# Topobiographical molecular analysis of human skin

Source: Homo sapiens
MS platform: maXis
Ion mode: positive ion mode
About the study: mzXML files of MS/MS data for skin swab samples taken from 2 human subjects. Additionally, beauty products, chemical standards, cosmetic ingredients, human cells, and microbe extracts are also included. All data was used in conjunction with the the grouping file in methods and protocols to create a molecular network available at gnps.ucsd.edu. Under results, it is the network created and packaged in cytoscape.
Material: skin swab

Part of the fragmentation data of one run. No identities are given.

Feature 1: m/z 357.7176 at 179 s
99.043[42]  133.086[115]  163.074[108]  208.102[51]  218.106[45]  219.126[45]  227.178[46]  230.113[67]  233.074[80]  241.136[46]  252.126[69]  259.107[54]  260.114[47]  263.150[42]  277.097[82]  285.160[45]  296.157[43]  303.144[49]  305.158[46]  335.653[46]  338.193[314]  338.696[73]  346.705[201]  347.207[90]  349.184[999]  349.688[344]  350.189[122]  350.686[61]

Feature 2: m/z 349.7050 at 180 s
133.086[38]  185.114[999]  186.088[25]  186.119[113]  187.120[21]  208.097[36]  230.112[26]  252.129[26]  261.129[34]  274.138[34]  338.696[58]  347.170[21]

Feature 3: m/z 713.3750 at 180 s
116.071[655]  123.045[758]  160.091[655]  163.147[758]  167.104[689]  210.152[758]  219.100[655]  223.129[758]  225.111[655]  227.072[655]  228.137[723]  267.161[758]  276.085[655]  341.165[655]  365.136[655]  434.207[792]  440.995[655]  454.168[792]  488.898[723]  545.267[792]  623.650[723]  625.772[723]  637.605[792]  649.974[827]  654.312[758]  657.371[930]  661.965[999]  710.527[723]

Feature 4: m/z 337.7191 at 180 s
133.085[163]  144.076[38]  166.090[101]  177.112[54]  188.102[101]  197.108[38]  199.125[36]  207.051[35]  210.116[76]  219.122[29]  221.138[40]  232.129[61]  233.071[60]  240.111[28]  241.134[36]  243.150[30]  254.140[57]  263.153[26]  277.095[38]  307.171[32]  318.195[199]  318.698[92]  319.199[26]  326.708[45]  327.208[41]  329.187[999]  329.689[314]  330.189[80]

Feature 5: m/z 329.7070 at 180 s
102.067[117]  133.086[868]  134.087[141]  144.077[563]  149.058[100]  166.090[754]  173.074[131]  175.093[110]  177.113[556]  178.114[69]  188.102[999]  199.125[100]  210.116[739]  217.104[76]  221.137[100]  222.140[119]  232.129[701]  254.143[432]  268.271[79]  285.160[107]  286.278[76]  307.177[134]  318.191[88]  318.697[491]  319.198[296]  327.209[72]

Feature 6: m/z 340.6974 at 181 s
76.991[159]  101.019[159]  103.039[159]  127.077[217]  131.068[223]  133.085[593]  144.077[259]  163.074[587]  166.090[241]  174.084[241]  177.111[353]  191.137[153]  219.124[211]  221.110[194]  221.137[153]  232.131[259]  233.125[264]  263.118[153]  281.089[176]  307.679[241]  325.170[153]  329.186[511]  329.690[999]  330.190[358]  330.686[347]  338.105[164]  338.175[305]  338.678[235]

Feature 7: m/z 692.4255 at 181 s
133.085[199]  134.085[112]  137.063[163]  149.064[153]  177.112[148]  221.136[133]  234.091[122]  241.087[117]  277.196[112]  287.143[127]  308.025[117]  308.206[133]  309.195[143]  333.199[112]  352.196[112]  381.247[122]  416.190[112]  419.193[112]  449.169[112]  515.071[122]  551.721[148]  578.809[138]  619.323[117]  635.383[122]  675.383[999]  676.395[270]  687.325[117]  689.636[122]

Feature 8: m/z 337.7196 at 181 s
100.991[30]  133.086[135]  144.079[44]  151.095[29]  166.090[93]  177.113[47]  188.102[167]  197.109[41]  205.090[36]  210.116[114]  221.138[44]  232.129[158]  233.067[48]  254.138[109]  265.161[30]  276.157[77]  277.097[29]  283.181[28]  285.160[43]  318.195[306]  318.696[102]  326.708[48]  327.207[86]  329.187[999]  329.690[332]  330.191[184]  330.690[33]  335.154[38]

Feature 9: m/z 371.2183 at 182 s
99.044[56]  111.043[42]  133.086[290]  177.112[104]  186.086[55]  197.109[47]  208.100[160]  219.123[84]  230.113[216]  241.136[119]  243.122[39]  252.125[181]  261.130[66]  263.148[139]  274.139[186]  285.163[86]  296.152[87]  305.159[51]  307.177[67]  318.166[43]  347.166[50]  349.182[109]  349.688[40]  360.207[999]  360.708[553]  361.210[160]  368.720[195]  369.220[123]

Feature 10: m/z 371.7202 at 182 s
99.044[104]  111.043[129]  133.085[545]  134.089[104]  175.095[135]  177.111[195]  186.088[139]  208.100[403]  219.124[135]  230.113[320]  252.127[330]  253.128[136]  261.132[201]  263.150[132]  274.139[347]  296.152[194]  303.143[96]  305.155[144]  318.169[199]  327.171[136]  347.168[272]  349.185[247]  360.209[216]  360.708[999]  361.209[375]  361.714[113]  369.224[217]  369.719[201]

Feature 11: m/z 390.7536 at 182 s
100.112[84]  131.050[102]  133.085[171]  157.072[87]  159.087[94]  160.049[87]  160.084[84]  175.098[87]  187.088[98]  201.025[94]  207.128[91]  227.180[98]  241.137[211]  263.153[98]  271.093[87]  273.126[87]  274.159[84]  285.160[94]  310.078[84]  331.175[131]  360.209[105]  379.697[145]  380.700[91]  382.220[999]  382.722[203]  383.666[87]  388.157[174]  388.666[233]

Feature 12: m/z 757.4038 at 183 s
102.055[799]  115.041[839]  127.052[759]  142.974[839]  152.118[759]  161.056[879]  167.071[839]  211.055[799]  233.073[879]  321.127[919]  369.660[879]  451.203[759]  460.098[759]  467.127[959]  468.236[999]  469.674[839]  540.755[839]  549.174[839]  565.129[759]  600.202[959]  618.087[799]  642.302[799]  656.305[759]  672.070[879]  708.919[959]  710.365[999]  741.388[759]  742.385[759]

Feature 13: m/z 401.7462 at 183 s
159.084[212]  167.069[500]  175.072[240]  185.119[342]  205.080[260]  217.085[876]  218.089[322]  239.089[513]  247.096[219]  248.091[260]  296.110[198]  309.107[219]  310.088[383]  315.085[376]  319.103[260]  322.108[219]  323.143[287]  343.123[205]  344.124[192]  351.123[212]  371.153[328]  371.198[315]  383.148[999]  384.150[315]  391.238[397]  393.159[205]  393.208[629]  393.711[513]

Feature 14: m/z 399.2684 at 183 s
107.050[272]  156.057[194]  167.072[206]  185.117[424]  195.067[248]  205.083[218]  217.086[630]  219.105[230]  239.089[303]  305.081[164]  305.121[218]  306.090[224]  315.087[715]  324.098[345]  331.118[236]  331.173[230]  339.124[321]  351.121[182]  362.221[157]  371.142[242]  371.197[157]  382.221[272]  382.712[388]  383.148[999]  384.157[157]  390.732[563]  391.237[170]  393.211[690]

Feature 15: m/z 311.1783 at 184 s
93.044[69]  111.077[66]  121.039[178]  124.078[109]  140.041[63]  148.040[66]  151.115[69]  156.074[66]  174.110[66]  177.064[66]  178.097[76]  179.029[66]  189.138[73]  193.160[66]  202.114[69]  209.058[89]  211.177[66]  225.052[66]  243.123[69]  258.023[69]  263.080[86]  282.691[86]  288.180[66]  293.033[96]  293.148[999]  294.152[214]  304.032[66]  309.170[66]

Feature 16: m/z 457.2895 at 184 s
111.081[446]  113.072[410]  131.073[428]  133.087[999]  145.049[446]  151.095[410]  169.097[392]  184.111[464]  199.094[392]  211.182[410]  231.174[589]  239.085[446]  241.131[571]  262.153[464]  294.167[892]  314.133[446]  327.205[464]  329.194[446]  338.197[517]  362.171[392]  371.187[392]  371.234[446]  387.183[392]  401.167[392]  404.739[392]  435.733[410]  446.244[660]  454.755[731]

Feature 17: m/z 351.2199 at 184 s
133.086[473]  134.088[41]  144.076[135]  151.093[31]  155.099[58]  166.090[213]  177.112[408]  178.115[43]  188.103[259]  199.125[250]  210.117[202]  211.117[44]  221.138[342]  232.128[149]  243.151[153]  254.143[127]  265.167[69]  276.157[52]  287.179[37]  309.194[34]  318.197[63]  329.187[35]  340.210[999]  340.712[514]  341.212[113]  341.715[46]  348.721[101]  349.220[93]

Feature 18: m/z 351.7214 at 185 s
133.085[897]  134.090[129]  144.076[484]  164.106[84]  166.090[848]  177.112[367]  178.117[91]  188.103[843]  189.111[80]  199.126[156]  210.116[712]  221.138[194]  232.129[548]  254.143[394]  261.132[101]  276.153[181]  287.152[109]  297.185[129]  298.169[122]  307.176[139]  329.186[169]  340.210[223]  340.712[999]  341.211[303]  341.713[127]  349.724[89]

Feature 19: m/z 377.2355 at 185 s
93.071[45]  105.086[49]  107.089[45]  117.985[45]  124.081[53]  125.095[187]  142.096[49]  143.107[74]  149.073[53]  171.101[999]  172.018[47]  172.104[62]  173.047[51]  177.118[58]  179.101[45]  189.112[892]  190.116[181]  192.123[45]  197.112[51]  209.931[49]  229.102[60]  248.138[240]  305.163[49]  316.286[45]  339.236[45]  360.215[51]  362.857[45]  375.195[60]

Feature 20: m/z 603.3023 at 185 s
153.022[44]  156.069[41]  168.999[39]  209.048[203]  221.126[42]  227.057[344]  228.061[63]  244.094[58]  245.071[423]  246.081[68]  247.073[44]  249.061[39]  263.081[274]  264.083[76]  288.166[41]  344.006[41]  359.219[39]  415.165[999]  416.168[235]  417.176[63]  433.172[73]  500.840[44]  501.258[41]  510.678[44]  549.030[45]  579.661[39]  581.860[41]  599.774[44]

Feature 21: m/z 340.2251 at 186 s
102.067[151]  105.033[52]  124.080[152]  133.085[999]  134.089[61]  146.091[90]  155.099[321]  163.075[120]  168.107[81]  171.101[46]  175.098[102]  177.112[755]  178.114[72]  190.116[57]  195.122[79]  199.125[553]  221.137[571]  240.156[46]  243.151[239]  244.153[75]  265.166[198]  266.166[66]  283.174[49]  296.178[87]  309.193[63]  318.194[159]  338.113[77]  338.186[45]

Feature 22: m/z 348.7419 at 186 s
121.041[87]  133.085[223]  144.076[100]  155.099[100]  163.074[60]  166.089[102]  177.112[145]  185.115[619]  186.114[77]  188.105[123]  199.127[87]  210.118[183]  221.138[232]  232.134[111]  241.131[49]  243.159[62]  254.145[51]  265.160[149]  274.159[79]  276.159[62]  293.244[51]  298.167[64]  318.194[70]  328.105[49]  337.240[51]  340.209[999]  340.711[449]  347.170[81]

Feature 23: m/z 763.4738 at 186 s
133.086[999]  155.071[380]  177.112[639]  199.098[325]  217.107[302]  219.123[235]  221.139[368]  261.133[255]  265.164[353]  283.181[223]  305.159[341]  309.189[196]  349.187[255]  373.212[208]  375.204[239]  393.213[384]  397.241[235]  420.229[196]  437.239[368]  481.264[419]  499.278[282]  525.289[313]  569.322[309]  631.361[212]  675.373[251]  701.386[274]  719.406[219]  720.413[208]

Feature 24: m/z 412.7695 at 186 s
114.100[403]  133.086[970]  134.095[358]  139.027[373]  183.069[358]  201.087[343]  217.115[358]  233.116[358]  259.014[343]  263.150[418]  274.143[373]  285.161[358]  296.148[537]  340.171[403]  349.189[373]  360.207[358]  382.225[373]  383.234[388]  390.747[358]  394.217[537]  401.701[522]  402.698[641]  404.229[850]  404.737[567]  409.678[999]  410.184[567]  410.683[597]  411.183[507]

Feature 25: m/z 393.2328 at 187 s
111.043[45]  133.086[410]  134.089[44]  155.070[48]  175.094[43]  177.112[149]  208.101[83]  219.122[57]  230.113[156]  241.136[145]  252.126[152]  263.149[148]  274.140[153]  285.163[107]  296.152[149]  305.160[52]  307.176[50]  318.166[102]  340.181[44]  347.165[64]  349.184[83]  382.220[999]  382.721[580]  383.223[114]  383.724[50]  390.733[313]  391.196[62]  391.234[240]

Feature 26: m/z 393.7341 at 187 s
111.044[91]  133.086[541]  177.111[182]  208.101[268]  217.102[117]  219.123[125]  230.115[137]  252.127[420]  261.133[179]  263.148[145]  274.139[317]  285.162[103]  296.154[196]  305.157[177]  318.668[93]  340.178[100]  347.166[150]  349.183[140]  371.198[102]  375.197[106]  382.219[431]  382.721[999]  383.223[270]  383.727[123]  390.732[96]  391.194[192]  391.234[292]  391.736[169]

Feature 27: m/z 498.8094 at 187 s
133.086[125]  175.096[103]  199.097[137]  305.153[112]  316.177[134]  337.102[256]  360.211[212]  391.227[137]  393.206[147]  415.232[81]  417.729[81]  475.578[81]  476.236[144]  479.281[412]  479.785[300]  480.290[97]  487.788[353]  488.291[162]  488.798[169]  490.269[999]  490.773[262]  491.276[187]  491.776[112]  492.259[84]  493.018[81]  495.462[97]  496.806[194]  497.164[194]

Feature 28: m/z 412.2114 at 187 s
110.062[196]  133.122[173]  139.081[144]  141.111[144]  155.107[156]  182.152[381]  199.180[358]  210.148[999]  211.146[139]  213.178[254]  219.117[139]  254.202[156]  322.165[162]  326.282[202]  337.229[139]  343.307[231]  348.772[185]  375.206[144]  381.195[277]  390.667[144]  392.187[404]  401.201[231]  401.996[179]  403.790[231]  404.233[416]  404.740[156]  409.175[173]  410.198[225]

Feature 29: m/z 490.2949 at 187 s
113.060[83]  122.069[101]  133.085[141]  163.132[97]  186.936[83]  188.041[83]  197.112[90]  221.085[87]  232.133[87]  261.132[137]  287.144[105]  289.146[87]  322.172[83]  332.179[87]  338.184[90]  371.689[87]  382.223[130]  393.211[119]  415.259[105]  435.248[123]  437.232[133]  457.241[105]  457.845[94]  479.280[999]  479.775[314]  480.270[224]  487.787[335]  488.300[245]

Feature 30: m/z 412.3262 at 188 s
100.109[135]  111.044[362]  146.107[146]  177.114[232]  182.153[513]  209.164[216]  210.150[497]  218.100[140]  230.112[140]  233.071[194]  238.167[140]  240.110[237]  252.120[146]  263.116[157]  277.095[200]  326.288[248]  343.306[151]  381.197[999]  381.309[157]  381.699[475]  382.200[351]  392.185[729]  392.689[454]  393.193[297]  403.788[221]  404.233[626]  404.724[243]  410.678[151]

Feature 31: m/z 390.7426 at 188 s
122.069[87]  133.084[162]  134.090[70]  135.031[67]  177.109[154]  219.123[75]  221.140[89]  230.113[145]  240.110[73]  248.030[123]  249.102[70]  252.130[87]  263.149[170]  265.153[75]  292.074[73]  307.083[84]  362.216[120]  362.717[70]  369.220[123]  371.200[73]  375.190[73]  381.203[421]  381.710[73]  382.219[999]  382.717[179]  384.710[70]  388.681[109]  389.183[377]

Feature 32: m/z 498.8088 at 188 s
107.047[194]  111.046[334]  133.085[334]  261.128[167]  297.138[176]  305.154[163]  310.122[145]  316.182[202]  317.179[334]  318.173[145]  337.105[251]  338.110[132]  365.146[167]  393.215[167]  431.233[132]  437.240[194]  457.268[163]  469.752[150]  479.278[317]  479.778[194]  487.787[343]  488.292[497]  488.796[167]  490.270[999]  490.772[453]  491.270[167]  491.772[172]  496.310[145]

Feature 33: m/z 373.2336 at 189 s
102.067[73]  133.086[616]  144.078[135]  146.094[61]  155.099[104]  166.088[382]  177.112[514]  178.117[100]  188.104[356]  195.122[67]  199.125[219]  210.115[274]  221.138[407]  232.128[250]  243.152[152]  254.142[104]  265.162[135]  276.157[103]  298.166[77]  318.196[76]  329.191[61]  340.209[113]  351.199[80]  362.222[999]  362.724[662]  363.224[165]  370.735[278]  371.234[240]

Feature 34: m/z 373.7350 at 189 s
133.086[535]  134.088[113]  144.076[283]  166.089[500]  177.110[316]  178.114[102]  188.102[354]  199.126[140]  210.115[384]  221.139[272]  232.128[365]  239.150[82]  254.143[280]  276.155[220]  298.672[132]  309.691[77]  329.181[110]  341.204[126]  351.203[93]  360.199[137]  362.222[313]  362.722[999]  363.224[272]  363.731[107]  371.206[99]  371.241[151]  371.724[104]

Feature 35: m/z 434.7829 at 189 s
99.042[113]  117.090[122]  129.055[118]  133.086[176]  177.112[215]  213.111[118]  219.121[171]  243.126[132]  250.156[215]  252.125[186]  263.144[309]  285.163[122]  294.106[142]  308.188[127]  331.180[171]  359.825[142]  404.231[127]  414.245[122]  423.211[215]  423.710[166]  424.213[191]  426.246[999]  426.745[274]  427.253[353]  427.752[176]  431.499[122]  431.684[220]  432.221[348]

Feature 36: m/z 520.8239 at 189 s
111.044[106]  177.108[98]  217.103[112]  243.130[112]  338.193[112]  349.190[155]  375.201[95]  382.212[126]  437.241[210]  476.736[109]  477.232[126]  498.251[115]  498.747[106]  501.293[247]  501.796[103]  503.252[100]  509.805[451]  510.305[554]  510.807[201]  511.286[98]  511.536[129]  512.282[996]  512.784[999]  513.286[402]  517.501[95]  518.317[279]  518.822[135]  519.323[106]

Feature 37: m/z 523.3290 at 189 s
113.062[154]  133.087[143]  177.110[143]  181.050[143]  195.118[136]  243.120[126]  261.130[255]  316.187[147]  327.153[126]  331.174[185]  349.180[220]  350.185[143]  366.144[112]  393.209[115]  433.216[119]  437.238[234]  455.919[112]  498.745[157]  507.195[129]  511.528[175]  512.283[999]  512.783[580]  513.285[286]  520.264[761]  520.788[608]  521.194[112]  521.291[458]  521.797[245]

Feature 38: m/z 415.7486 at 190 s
99.043[149]  133.085[660]  177.112[291]  208.100[112]  230.115[243]  241.136[145]  252.126[330]  261.130[138]  263.149[167]  274.139[387]  285.162[245]  296.154[317]  305.158[166]  318.166[305]  340.179[137]  347.165[153]  349.182[140]  371.197[138]  391.195[252]  393.208[286]  394.209[128]  404.233[999]  404.734[890]  405.234[482]  405.740[204]  412.746[481]  413.248[409]  413.747[277]

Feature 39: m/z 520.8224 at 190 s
95.049[98]  111.044[79]  133.085[189]  197.089[85]  217.107[196]  349.181[183]  350.192[79]  393.213[134]  394.210[89]  437.234[96]  438.245[136]  479.788[79]  481.252[119]  501.287[434]  501.796[155]  502.280[94]  505.264[85]  509.803[434]  510.011[104]  510.309[315]  510.809[113]  512.282[999]  512.784[466]  513.279[419]  513.789[70]  514.278[100]  518.318[274]  518.817[125]

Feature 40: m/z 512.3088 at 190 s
113.060[143]  133.085[228]  143.120[132]  171.112[118]  182.056[107]  186.118[165]  217.105[158]  239.151[114]  266.140[110]  287.146[125]  327.176[140]  331.177[121]  349.183[176]  357.183[147]  393.207[173]  415.243[154]  438.243[125]  457.772[114]  468.253[121]  481.260[250]  492.305[136]  501.291[999]  501.793[488]  502.288[305]  502.796[114]  506.775[110]  509.803[786]  510.306[283]

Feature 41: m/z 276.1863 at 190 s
93.058[40]  96.062[52]  107.050[40]  108.080[38]  126.053[50]  138.128[38]  150.129[33]  162.102[36]  165.136[40]  169.123[36]  169.933[42]  187.082[44]  188.145[36]  212.091[75]  232.180[999]  233.078[48]  233.182[228]  234.115[42]  235.062[38]  247.110[57]  248.014[36]  253.062[40]

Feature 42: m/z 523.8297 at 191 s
129.030[126]  133.085[154]  252.126[196]  261.130[163]  307.156[126]  343.101[201]  349.182[135]  360.203[173]  365.140[140]  393.209[140]  394.207[131]  415.234[191]  432.924[126]  437.237[285]  463.250[191]  477.234[131]  501.040[131]  512.282[999]  512.344[131]  512.781[640]  513.285[215]  513.788[285]  520.272[215]  520.795[826]  521.250[163]  521.296[794]  521.789[322]  522.052[131]

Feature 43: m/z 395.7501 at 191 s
102.066[85]  133.085[999]  144.076[146]  155.096[119]  166.089[412]  177.112[480]  188.103[716]  199.123[204]  210.117[562]  221.139[352]  232.129[565]  243.151[117]  254.143[319]  265.164[159]  276.155[408]  288.184[83]  298.168[128]  309.193[82]  351.200[123]  373.214[129]  384.236[930]  384.738[612]  385.238[317]  385.740[96]  392.747[329]  393.207[99]  393.252[400]  393.751[234]

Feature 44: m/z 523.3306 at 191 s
109.062[190]  113.061[198]  133.085[822]  134.090[169]  177.113[169]  181.051[173]  239.151[194]  243.124[299]  261.133[206]  294.164[211]  316.693[152]  327.212[215]  382.222[164]  393.211[219]  404.735[198]  437.235[194]  448.257[190]  448.755[185]  470.267[177]  479.279[240]  501.290[181]  503.300[164]  512.282[932]  512.788[341]  520.271[375]  520.795[999]  521.297[329]  521.799[261]

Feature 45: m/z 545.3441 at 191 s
133.085[122]  137.059[77]  173.078[82]  177.110[167]  178.114[69]  195.120[77]  217.101[139]  261.135[92]  283.176[75]  287.155[92]  331.172[69]  337.104[67]  349.185[77]  371.163[98]  393.204[94]  422.893[63]  470.277[84]  520.267[84]  520.767[82]  533.328[110]  534.295[828]  534.797[795]  535.299[298]  535.797[65]  542.276[514]  542.807[999]  543.304[740]  543.810[241]

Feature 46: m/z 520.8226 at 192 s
111.045[170]  133.087[759]  155.069[226]  177.111[429]  195.118[155]  239.150[141]  241.106[160]  261.138[146]  272.158[151]  287.149[203]  331.172[165]  349.179[146]  382.222[184]  393.213[212]  404.733[146]  435.254[189]  437.238[236]  470.769[146]  471.783[207]  479.278[377]  501.295[448]  501.794[226]  509.808[452]  510.301[405]  512.283[999]  512.787[519]  514.304[240]  518.318[368]

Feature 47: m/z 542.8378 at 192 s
133.085[202]  137.059[78]  155.072[60]  217.104[65]  239.148[72]  250.149[60]  261.133[81]  305.159[71]  349.187[143]  350.183[69]  371.223[66]  393.209[197]  437.232[65]  481.257[110]  521.255[63]  523.302[262]  523.809[146]  531.818[577]  532.320[250]  532.820[127]  533.326[62]  534.294[999]  534.799[675]  535.293[141]  535.801[75]  540.332[406]  540.830[306]  541.336[96]

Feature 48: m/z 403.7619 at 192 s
133.086[104]  144.079[27]  166.091[66]  177.111[122]  188.103[76]  210.116[78]  221.139[46]  232.128[72]  254.144[84]  262.129[27]  276.155[39]  298.170[35]  373.210[32]  384.235[258]  384.737[103]  385.240[42]  392.748[327]  393.213[63]  393.250[205]  393.712[32]  393.750[99]  395.226[999]  395.730[387]  396.228[107]  396.728[24]  401.262[44]  401.763[38]  402.262[26]

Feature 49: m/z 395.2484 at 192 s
133.085[575]  144.076[170]  155.101[79]  166.089[122]  175.094[59]  177.112[618]  178.114[59]  188.103[207]  195.122[66]  199.125[142]  210.116[253]  221.138[319]  232.129[210]  243.150[201]  254.141[319]  261.127[57]  265.162[124]  276.156[91]  287.179[63]  309.193[63]  340.208[63]  373.205[111]  384.234[999]  384.738[507]  385.237[145]  392.750[333]  393.210[98]  393.249[374]

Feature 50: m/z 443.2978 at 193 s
99.044[27]  133.085[100]  177.112[52]  230.112[28]  252.125[47]  274.138[31]  296.152[29]  315.688[31]  318.166[35]  331.172[21]  340.181[31]  349.180[26]  391.195[34]  393.211[44]  415.220[31]  419.222[30]  426.245[235]  426.749[91]  427.247[28]  434.759[756]  435.260[350]  435.762[69]  436.262[24]  437.237[999]  437.739[335]  438.239[55]

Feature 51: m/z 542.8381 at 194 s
111.043[87]  133.085[400]  134.091[79]  153.056[76]  177.112[85]  217.104[106]  239.145[106]  243.127[76]  349.182[115]  360.206[112]  375.199[76]  393.211[179]  437.234[234]  448.255[79]  481.263[139]  501.294[78]  523.307[186]  523.801[137]  524.301[79]  531.817[694]  532.320[222]  532.818[213]  534.295[999]  534.797[521]  535.297[157]  536.816[85]  540.329[418]  540.833[224]
